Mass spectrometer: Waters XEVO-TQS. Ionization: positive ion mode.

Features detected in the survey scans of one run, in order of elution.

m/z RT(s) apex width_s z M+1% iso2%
157.337 241 3.1e6 9 - - -
115.797 241 3.0e6 6 - - -
133.975 242 4.6e6 6 - - -
133.719 242 3.6e6 12 - - -
198.812 242 3.6e6 6 - - -
300.516 243 5.2e6 11 - - -
300.708 243 4.6e6 10 - - -
163.353 244 5.2e6 223 - - -
140.759 244 3.7e6 16 - - -
198.876 244 3.0e6 11 - - -
193.820 245 4.7e6 46 - - -
226.590 245 3.5e6 9 - - -
147.928 245 3.1e6 12 - - -
115.861 245 3.0e6 9 - - -
133.911 246 4.7e6 13 - - -
158.297 246 4.4e6 17 - - -
199.516 246 4.3e6 29 - - -
301.092 246 3.8e6 20 - - -
191.003 246 3.8e6 25 - - -
143.191 246 3.8e6 12 - - -
300.580 246 3.7e6 7 - - -
300.964 246 3.7e6 17 - - -
84.819 246 3.6e6 17 - - -
300.452 246 3.4e6 9 - - -
161.497 247 5.4e6 63 - - -
164.313 247 4.6e6 28 - - -
116.117 247 4.4e6 6 - - -
140.951 247 4.2e6 19 - - -
282.659 247 3.5e6 12 - - -
176.538 247 3.4e6 8 - - -
98.196 247 3.2e6 7 - - -
161.369 248 4.4e6 28 - - -
123.670 248 4.0e6 40 - - -
118.229 248 3.9e6 7 - - -
115.989 248 3.4e6 24 - - -
198.748 248 3.3e6 9 - - -
166.937 248 3.0e6 6 - - -
300.836 249 5.3e6 29 - - -
111.381 249 4.4e6 10 - - -
199.580 249 4.4e6 59 - - -
130.198 249 4.1e6 24 - - -
145.304 249 3.7e6 9 - - -
191.067 249 3.6e6 7 - - -
100.052 249 3.1e6 8 - - -
56.016 249 3.1e6 11 - - -
301.220 249 3.1e6 8 - - -
84.691 249 3.1e6 12 - - -
149.848 250 5.1e6 26 - - -
126.038 250 3.6e6 11 - - -
141.015 250 3.6e6 6 - - -
112.981 250 3.3e6 10 - - -
161.753 251 6.4e6 268 - - -
142.743 251 5.4e6 199 - - -
194.140 251 4.7e6 50 - - -
117.781 251 3.9e6 35 - - -
125.846 252 4.2e6 15 - - -
84.947 252 4.1e6 40 - - -
129.750 252 3.7e6 12 - - -
183.451 252 3.4e6 13 - - -
95.380 253 4.6e6 18 - - -
144.472 253 4.3e6 30 - - -
160.537 253 4.2e6 10 - - -
165.337 253 4.1e6 23 - - -
147.736 253 3.1e6 12 - - -
165.913 255 3.5e6 10 - - -
278.690 255 3.4e6 13 - - -
133.975 255 3.0e6 4 - - -
157.337 255 3.0e6 12 - - -
101.908 255 2.9e6 8 - - -
55.824 255 2.9e6 10 - - -
145.240 256 4.9e6 8 - - -
117.525 256 3.7e6 9 - - -
156.377 256 3.6e6 14 - - -
96.468 256 3.3e6 10 - - -
86.483 257 5.7e6 49 - - -
193.884 257 5.2e6 54 - - -
133.911 257 4.0e6 19 - - -
226.526 257 3.4e6 12 - - -
142.487 257 3.3e6 11 - - -
84.755 257 3.2e6 8 - - -
59.345 257 3.2e6 9 - - -
147.928 257 2.9e6 7 - - -
143.511 257 2.8e6 7 - - -
143.832 258 4.2e6 18 - - -
149.912 258 3.9e6 20 - - -
143.896 258 3.8e6 10 - - -
117.589 258 3.6e6 6 - - -
129.622 258 3.3e6 18 - - -
209.885 258 3.1e6 11 - - -
117.845 259 4.9e6 79 - - -
115.861 259 4.0e6 11 - - -
300.516 259 3.7e6 12 - - -
149.592 259 3.5e6 8 - - -
161.305 259 3.5e6 6 - - -
157.081 259 3.3e6 7 - - -
165.785 259 3.3e6 10 - - -
150.040 260 5.3e6 19 - - -
142.935 260 5.2e6 82 - - -
124.054 260 5.0e6 136 - - -
142.167 260 4.3e6 24 - - -
